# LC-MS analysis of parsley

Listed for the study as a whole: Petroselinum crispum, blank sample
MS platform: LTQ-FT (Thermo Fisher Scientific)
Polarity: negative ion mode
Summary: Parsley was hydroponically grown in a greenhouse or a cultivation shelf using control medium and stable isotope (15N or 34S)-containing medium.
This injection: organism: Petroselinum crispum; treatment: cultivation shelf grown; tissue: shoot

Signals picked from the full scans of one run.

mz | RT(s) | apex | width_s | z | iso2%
614.745 | 694 | 8.6e4 | 52 | - | -
516.818 | 694 | 7.7e4 | 19 | - | -
757.715 | 694 | 7.6e4 | 11 | - | -
432.857 | 694 | 7.5e4 | 15 | - | -
768.702 | 694 | 7.2e4 | 17 | - | -
1120.625 | 694 | 7.2e4 | 50 | - | -
804.645 | 694 | 6.5e4 | 11 | - | -
1136.498 | 694 | 6.5e4 | 13 | - | -
841.676 | 694 | 6.0e4 | 13 | - | -
841.133 | 694 | 5.9e4 | 46 | - | -
1122.374 | 694 | 5.8e4 | 48 | - | -
925.638 | 694 | 5.4e4 | 11 | - | -
677.028 | 694 | 5.3e4 | 46 | - | -
972.569 | 694 | 5.0e4 | 15 | - | -
480.493 | 694 | 4.9e4 | 48 | - | -
700.713 | 694 | 4.8e4 | 22 | - | -
532.792 | 694 | 4.4e4 | 17 | - | -
552.761 | 694 | 4.3e4 | 22 | - | -
854.662 | 694 | 4.3e4 | 15 | - | -
1022.585 | 694 | 4.2e4 | 11 | - | -
1020.586 | 694 | 4.1e4 | 13 | - | -
1354.021 | 694 | 4.0e4 | 48 | - | -
516.975 | 694 | 4.0e4 | 48 | - | -
1348.941 | 694 | 3.9e4 | 50 | - | -
843.674 | 694 | 3.8e4 | 9 | - | -
560.761 | 694 | 3.8e4 | 48 | - | -
518.817 | 694 | 3.8e4 | 17 | - | -
517.968 | 694 | 3.7e4 | 60 | 2 | -
784.676 | 694 | 3.7e4 | 17 | - | -
686.738 | 694 | 3.6e4 | 17 | - | -
348.896 | 694 | 3.4e4 | 17 | - | -
751.780 | 694 | 3.3e4 | 31 | - | -
759.713 | 694 | 3.3e4 | 11 | - | -
843.629 | 694 | 3.3e4 | 13 | - | -
868.637 | 694 | 3.1e4 | 19 | - | -
519.715 | 694 | 3.1e4 | 50 | - | -
345.457 | 694 | 2.9e4 | 26 | - | -
928.592 | 694 | 2.9e4 | 13 | - | -
870.636 | 694 | 2.7e4 | 13 | - | -
1104.550 | 694 | 2.6e4 | 15 | - | -
878.578 | 694 | 2.5e4 | 15 | - | -
1118.883 | 694 | 2.5e4 | 50 | - | -
840.150 | 694 | 2.5e4 | 44 | - | -
1129.425 | 694 | 2.4e4 | 50 | - | -
448.261 | 694 | 2.3e4 | 60 | - | -
368.487 | 694 | 2.2e4 | 38 | - | -
808.716 | 694 | 2.2e4 | 11 | - | -
480.173 | 694 | 2.2e4 | 44 | - | -
516.233 | 694 | 2.2e4 | 46 | - | -
1095.560 | 694 | 2.1e4 | 9 | - | -
852.664 | 696 | 7.6e4 | 17 | - | -
298.880 | 696 | 7.3e4 | 17 | - | -
1138.495 | 696 | 7.0e4 | 11 | - | -
673.754 | 696 | 6.7e4 | 13 | - | -
589.793 | 696 | 6.4e4 | 13 | - | -
888.607 | 696 | 6.3e4 | 15 | - | -
614.148 | 696 | 6.3e4 | 30 | - | -
936.625 | 696 | 5.9e4 | 17 | - | -
720.684 | 696 | 5.9e4 | 13 | - | -
1222.458 | 696 | 5.4e4 | 9 | - | -
636.723 | 696 | 5.3e4 | 11 | - | -
552.729 | 696 | 5.3e4 | 13 | - | -
483.075 | 696 | 5.2e4 | 91 | - | -
505.831 | 696 | 4.8e4 | 11 | - | -
927.636 | 696 | 4.5e4 | 9 | - | -
1056.531 | 696 | 4.4e4 | 13 | - | -
520.467 | 696 | 4.3e4 | 68 | 1 | -
770.699 | 696 | 4.2e4 | 17 | - | -
847.077 | 696 | 4.0e4 | 50 | - | -
1220.459 | 696 | 4.0e4 | 13 | - | -
938.622 | 696 | 3.9e4 | 11 | - | -
789.605 | 696 | 3.5e4 | 19 | - | -
674.708 | 696 | 3.5e4 | 15 | - | -
1009.600 | 696 | 3.3e4 | 11 | - | -
421.870 | 696 | 3.3e4 | 11 | - | -
368.492 | 696 | 3.1e4 | 11 | - | -
518.965 | 696 | 3.0e4 | 50 | - | -
954.597 | 696 | 2.9e4 | 19 | - | -
760.669 | 696 | 2.7e4 | 13 | - | -
927.590 | 696 | 2.7e4 | 9 | - | -
502.482 | 696 | 2.6e4 | 19 | - | -
1140.490 | 696 | 2.6e4 | 11 | - | -
1011.597 | 696 | 2.4e4 | 9 | - | -
559.888 | 696 | 2.2e4 | 44 | - | -
613.696 | 696 | 2.2e4 | 66 | - | -
722.759 | 696 | 2.2e4 | 15 | - | -
775.726 | 698 | 4.3e4 | 9 | - | -
839.170 | 698 | 4.1e4 | 52 | - | -
523.842 | 698 | 4.0e4 | 11 | - | -
560.905 | 698 | 2.5e4 | 15 | - | -
392.984 | 701 | 5.6e4 | 19 | - | -
309.023 | 701 | 4.1e4 | 19 | - | -
312.985 | 705 | 3.6e4 | 6 | - | -
497.009 | 705 | 3.5e4 | 8 | - | -
229.023 | 705 | 2.7e4 | 8 | - | -
325.125 | 707 | 1.2e5 | 10 | 1 | -
471.075 | 707 | 2.2e4 | 10 | - | -
487.178 | 709 | 7.3e4 | 10 | 1 | -
329.087 | 709 | 5.3e4 | 8 | - | -
291.131 | 709 | 4.9e4 | 10 | - | -
690.931 | 709 | 3.4e4 | 19 | - | -
513.111 | 709 | 3.1e4 | 8 | - | -
571.139 | 709 | 2.3e4 | 8 | - | -
711.219 | 709 | 2.2e4 | 12 | - | -
415.157 | 711 | 4.6e4 | 8 | - | -
474.146 | 711 | 2.3e4 | 10 | - | -
195.050 | 715 | 6.3e4 | 8 | - | -
465.146 | 715 | 2.7e4 | 11 | - | -
195.050 | 717 | 7.8e4 | 20 | - | -
435.135 | 717 | 4.5e4 | 11 | - | -
225.061 | 717 | 4.2e4 | 36 | - | -
244.022 | 717 | 2.7e4 | 12 | - | -
427.088 | 717 | 2.7e4 | 11 | - | -
416.141 | 719 | 7.6e4 | 14 | 1 | -
207.050 | 719 | 4.1e4 | 13 | - | -
490.175 | 719 | 4.0e4 | 9 | - | -
445.099 | 719 | 2.5e4 | 9 | - | -
215.032 | 719 | 2.3e4 | 9 | - | -
293.099 | 719 | 2.2e4 | 10 | - | -
462.042 | 719 | 2.2e4 | 10 | - | -
375.114 | 721 | 9.3e4 | 42 | - | -
331.055 | 721 | 5.7e4 | 14 | - | -
312.093 | 721 | 3.6e4 | 10 | - | -
1177.401 | 721 | 3.4e4 | 10 | - | -
298.114 | 721 | 2.5e4 | 12 | - | -
509.175 | 721 | 2.1e4 | 9 | - | -
215.032 | 724 | 5.6e4 | 14 | - | -
417.125 | 724 | 4.7e4 | 12 | - | -
395.096 | 724 | 3.5e4 | 11 | - | -
237.061 | 724 | 3.1e4 | 19 | - | -
651.218 | 724 | 2.7e4 | 13 | - | -
789.647 | 724 | 2.6e4 | 25 | - | -
269.051 | 724 | 2.4e4 | 12 | - | -
146.045 | 726 | 8.1e4 | 13 | - | -
356.120 | 726 | 6.9e4 | 24 | - | -
457.096 | 726 | 3.6e4 | 10 | - | -
312.130 | 726 | 2.4e4 | 11 | - | -
403.148 | 726 | 2.3e4 | 9 | - | -
405.125 | 727 | 7.4e4 | 17 | 1 | -
552.762 | 727 | 3.7e4 | 15 | - | -
355.088 | 727 | 3.3e4 | 20 | - | -
1381.853 | 727 | 2.6e4 | 34 | - | -
181.071 | 729 | 7.1e4 | 7 | - | -
219.045 | 729 | 3.8e4 | 18 | - | -
427.122 | 729 | 2.7e4 | 18 | - | -
1381.836 | 729 | 2.4e4 | 15 | - | -
397.112 | 729 | 2.3e4 | 11 | - | -
217.048 | 731 | 9.0e4 | 16 | - | -
690.937 | 731 | 3.3e4 | 25 | - | -
279.039 | 731 | 2.8e4 | 9 | - | -
327.141 | 731 | 2.7e4 | 15 | - | -
439.085 | 732 | 6.1e4 | 20 | - | -
614.173 | 732 | 4.6e4 | 45 | - | -
552.755 | 732 | 3.9e4 | 44 | - | -
314.145 | 732 | 3.1e4 | 13 | - | -
1105.492 | 732 | 2.7e4 | 41 | - | -
348.122 | 732 | 2.6e4 | 7 | - | -
502.507 | 732 | 2.4e4 | 33 | - | -
293.064 | 732 | 2.1e4 | 15 | - | -
421.156 | 734 | 3.9e4 | 18 | - | -
227.075 | 734 | 3.8e4 | 11 | - | -
407.140 | 734 | 2.7e4 | 13 | - | -
239.077 | 734 | 2.4e4 | 16 | - | -
207.051 | 736 | 1.1e5 | 25 | 1 | -
562.198 | 736 | 7.3e4 | 13 | 1 | -
399.127 | 736 | 7.2e4 | 16 | - | -
461.127 | 736 | 4.1e4 | 16 | - | -
219.046 | 736 | 2.6e4 | 9 | - | -
537.167 | 738 | 7.5e4 | 18 | - | -
461.151 | 738 | 6.9e4 | 13 | - | -
528.133 | 738 | 4.8e4 | 11 | - | -
517.140 | 738 | 3.5e4 | 16 | - | -
811.235 | 738 | 3.2e4 | 28 | 1 | -
481.137 | 738 | 3.1e4 | 52 | - | -
513.122 | 738 | 2.7e4 | 13 | - | -
343.124 | 740 | 1.0e5 | 11 | - | -
207.051 | 740 | 1.0e5 | 25 | 1 | -
419.140 | 740 | 7.1e4 | 23 | - | -
165.040 | 740 | 5.5e4 | 15 | - | -
317.109 | 740 | 4.5e4 | 29 | - | -
733.261 | 740 | 4.0e4 | 7 | - | -
271.067 | 740 | 3.4e4 | 16 | - | -
872.265 | 740 | 2.9e4 | 7 | - | -
228.080 | 740 | 2.9e4 | 21 | - | -
357.126 | 740 | 2.9e4 | 16 | - | -
179.056 | 740 | 2.8e4 | 21 | - | -
525.063 | 740 | 2.5e4 | 11 | - | -
279.039 | 740 | 2.3e4 | 10 | - | -
255.072 | 740 | 2.3e4 | 11 | - | -
345.104 | 742 | 1.1e5 | 30 | 1 | 17
379.101 | 742 | 5.3e4 | 10 | - | -
373.099 | 742 | 3.5e4 | 12 | - | -
519.179 | 742 | 3.4e4 | 9 | - | -
433.120 | 742 | 3.2e4 | 9 | - | -
552.743 | 742 | 2.9e4 | 6 | - | -
785.232 | 742 | 2.8e4 | 8 | - | -
441.092 | 742 | 2.7e4 | 8 | - | -
731.245 | 742 | 2.1e4 | 12 | - | -
551.183 | 743 | 1.0e5 | 12 | - | -
539.138 | 743 | 7.3e4 | 16 | 1 | 25
